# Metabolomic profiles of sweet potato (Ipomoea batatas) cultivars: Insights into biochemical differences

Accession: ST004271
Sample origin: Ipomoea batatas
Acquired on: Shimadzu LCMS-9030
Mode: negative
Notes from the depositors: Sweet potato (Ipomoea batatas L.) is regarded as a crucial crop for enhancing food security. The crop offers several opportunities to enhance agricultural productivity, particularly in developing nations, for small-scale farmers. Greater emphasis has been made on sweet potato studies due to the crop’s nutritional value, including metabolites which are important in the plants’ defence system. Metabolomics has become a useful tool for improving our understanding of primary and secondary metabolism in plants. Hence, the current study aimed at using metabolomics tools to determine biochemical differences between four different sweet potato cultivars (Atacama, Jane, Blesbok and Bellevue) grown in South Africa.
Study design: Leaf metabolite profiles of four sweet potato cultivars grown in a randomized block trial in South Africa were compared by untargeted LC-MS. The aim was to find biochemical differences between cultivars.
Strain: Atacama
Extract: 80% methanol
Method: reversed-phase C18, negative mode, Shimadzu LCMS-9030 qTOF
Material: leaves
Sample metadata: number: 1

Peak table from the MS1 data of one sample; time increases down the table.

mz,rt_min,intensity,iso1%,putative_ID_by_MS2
445.6546,6.95,5.2e3,-,
445.5766,6.95,4.9e3,-,
445.2374,6.95,7.0e5,44,C22H38O7P-
481.2583,6.95,2.7e5,24,
949.4855,6.95,6.6e3,-,
927.5023,6.95,5.1e3,56,
445.6035,6.95,4.5e3,-,
891.4819,6.95,4.0e4,50,C44H77O14P2-
555.1592,6.95,8.3e3,-,
527.2194,6.95,5.1e3,29,
445.8341,6.95,5.0e3,-,
445.9971,6.95,4.8e3,59,
514.2279,6.96,4.7e3,-,
277.2176,6.96,1.2e4,-,
445.7087,6.96,7.2e3,-,
445.5115,6.96,5.9e3,-,
893.4884,6.97,5.9e3,-,
546.1649,6.98,2.8e4,-,
581.1838,6.98,1.7e4,35,
277.1549,6.99,2.2e4,-,
555.2859,6.99,5.3e5,33,
545.1625,7.00,7.8e4,-,
559.2947,7.01,4.9e3,-,
547.1654,7.01,9.5e3,-,
434.2403,7.02,1.3e4,20,
879.4818,7.02,8.7e3,44,
571.2903,7.02,5.4e3,34,
433.2370,7.03,5.3e4,-,
407.2212,7.04,8.9e3,-,
555.1764,7.04,1.7e4,-,
555.1511,7.04,1.4e4,-,
556.1615,7.06,5.6e3,-,
555.1649,7.08,1.8e4,-,
623.2734,7.09,8.5e3,-,
326.1881,7.09,9.8e3,-,
555.1777,7.11,9.9e3,-,
549.2459,7.11,6.2e3,30,
325.1847,7.16,4.5e4,-,
563.3448,7.16,7.7e3,-,
483.2736,7.17,1.3e5,24,
583.1979,7.17,6.6e3,46,
551.2609,7.17,4.9e3,-,
581.3015,7.19,2.4e5,31,
598.3094,7.19,6.0e3,-,
649.2893,7.19,7.2e3,-,
597.3058,7.20,1.8e4,-,LPI 18:1; C27H51O12P [M-H]-
409.2368,7.21,6.3e3,22,
547.3055,7.24,4.6e4,30,
448.0139,7.27,5.4e3,-,
516.2436,7.28,6.8e3,-,
447.8708,7.28,6.3e3,-,
447.7251,7.29,1.1e4,-,
448.6911,7.29,5.4e3,-,
447.9902,7.29,5.2e3,-,
447.5934,7.29,7.2e3,-,
547.1782,7.30,1.2e5,37,
447.6254,7.30,9.6e3,-,
447.5252,7.30,8.5e3,-,
545.1828,7.30,7.3e3,-,
895.5132,7.30,8.0e4,50,
918.4989,7.30,1.5e4,31,
447.8010,7.30,8.6e3,-,
447.6719,7.30,7.8e3,-,
529.2348,7.30,7.1e3,-,
447.2531,7.30,7.6e5,-,
566.1525,7.30,1.7e4,-,
280.1716,7.30,8.2e3,-,
568.1507,7.30,7.4e3,37,
530.1753,7.30,6.8e3,-,
588.1801,7.30,5.6e3,-,
448.2562,7.31,4.2e5,18,
447.8498,7.31,8.0e3,-,
447.8226,7.31,7.6e3,46,
279.2333,7.31,1.9e4,-,
279.1687,7.32,3.7e4,-,
447.9667,7.32,6.3e3,35,
917.4951,7.32,2.9e4,-,
549.1811,7.32,1.4e4,-,
567.1550,7.32,6.1e3,-,
869.4975,7.32,3.1e4,-,
515.2402,7.32,2.5e4,-,
478.2948,7.32,9.8e3,-,C23H45NO7P-
448.7934,7.32,4.7e3,-,
447.8947,7.33,7.4e3,-,
447.9192,7.33,5.4e3,-,
280.2366,7.33,4.7e3,-,
891.4794,7.34,1.3e4,47,
448.0403,7.34,7.2e3,-,
521.1625,7.34,2.3e4,36,
870.5006,7.34,1.5e4,33,
545.2296,7.34,1.3e4,29,
448.7410,7.34,5.6e3,44,
448.6189,7.34,4.8e3,-,
450.2625,7.34,1.0e4,-,
447.7764,7.35,7.9e3,77,
447.6501,7.35,5.8e3,-,
448.1900,7.35,5.5e3,-,
447.7491,7.35,9.2e3,-,
447.5594,7.39,7.0e3,-,
435.2526,7.40,7.8e3,28,
339.2005,7.41,3.1e4,23,
421.2370,7.45,3.4e5,22,C20H38O7P-
461.2685,7.45,5.3e3,28,
489.2244,7.45,8.7e3,28,
566.3477,7.49,5.1e3,-,LPC 18:1; C26H52NO7P [M+HCOO]-
820.5320,7.50,2.5e4,-,
819.5287,7.52,4.8e4,-,
821.5351,7.54,7.9e3,-,
653.3028,7.54,4.6e3,-,
809.4998,7.54,1.3e4,-,
635.2528,7.54,4.6e3,-,
811.4999,7.55,6.4e3,41,
810.5032,7.55,6.4e3,-,
877.4043,7.56,6.4e3,52,
523.1778,7.57,8.0e3,35,
424.2560,7.57,4.8e4,21,
590.4472,7.57,7.6e3,40,C32H64NO6S-
423.2525,7.59,2.2e5,-,
491.2402,7.59,9.7e3,25,
715.3716,7.59,4.8e3,39,
517.2559,7.73,1.3e4,-,
281.1848,7.74,6.6e3,19,
449.2683,7.74,3.2e5,24,C22H42O7P-
549.1936,7.75,1.3e4,38,
619.2577,7.99,5.3e3,-,
709.3377,7.99,5.4e3,-,
116.9280,8.02,9.6e3,-,
100.9332,8.02,8.8e3,-,
475.2848,8.02,8.4e3,-,
115.9204,8.03,1.2e4,-,
134.8944,8.03,6.1e3,-,
914.5955,8.03,4.9e3,37,
193.0506,8.03,7.3e3,-,
144.9232,8.03,6.4e3,-,
961.6041,8.04,1.6e4,-,
949.5686,8.04,2.4e4,60,
959.5976,8.06,7.8e4,58,
473.2836,8.06,3.0e4,34,
913.5919,8.06,8.6e3,-,
952.5708,8.06,5.7e3,34,
591.2627,8.12,1.1e4,39,
618.4788,8.43,9.3e3,-,C34H68NO6S-
477.2995,8.52,6.6e3,-,
451.2838,8.52,4.6e3,-,
787.5790,8.53,5.9e3,28,
872.5221,8.54,5.4e3,-,
786.5756,8.54,1.1e4,-,C43H80NO11-
776.5469,8.57,6.8e3,54,
409.3118,8.89,2.1e4,34,
821.5440,8.97,5.2e3,-,
431.3173,9.03,1.4e4,33,
355.3221,9.41,8.5e3,27,
962.6159,9.49,5.7e3,-,
961.6128,9.50,9.9e3,-,
574.4522,9.64,5.0e3,-,
822.5885,10.12,6.4e3,-,
832.6175,10.12,5.9e3,49,C45H86NO12-
936.5795,10.15,1.1e4,-,
975.5577,10.15,4.7e3,29,
971.5528,10.16,5.4e4,56,
981.5817,10.16,1.9e5,57,
935.5762,10.16,1.8e4,-,
837.4850,10.29,3.1e4,48,
712.5387,10.35,1.6e4,-,
844.4905,10.35,6.4e3,61,
748.5153,10.35,3.7e4,43,C40H75NO9 [M+Cl]-
758.5441,10.36,5.5e4,46,C41H76NO11-
750.5147,10.36,1.6e4,40,
713.5420,10.36,7.5e3,27,
810.5134,10.36,6.4e3,-,
819.5282,10.62,5.5e3,57,
736.4939,10.86,7.2e3,-,C41H72NO8P [M-H]-
987.6285,10.92,5.5e3,60,
983.5971,11.07,1.2e4,59,
146.9383,11.54,7.3e3,-,
336.8590,11.57,9.6e3,-,
190.9283,11.58,1.1e4,-,
134.8650,11.63,4.6e3,-,
132.8675,11.63,4.6e3,-,
307.8563,11.71,4.9e3,-,
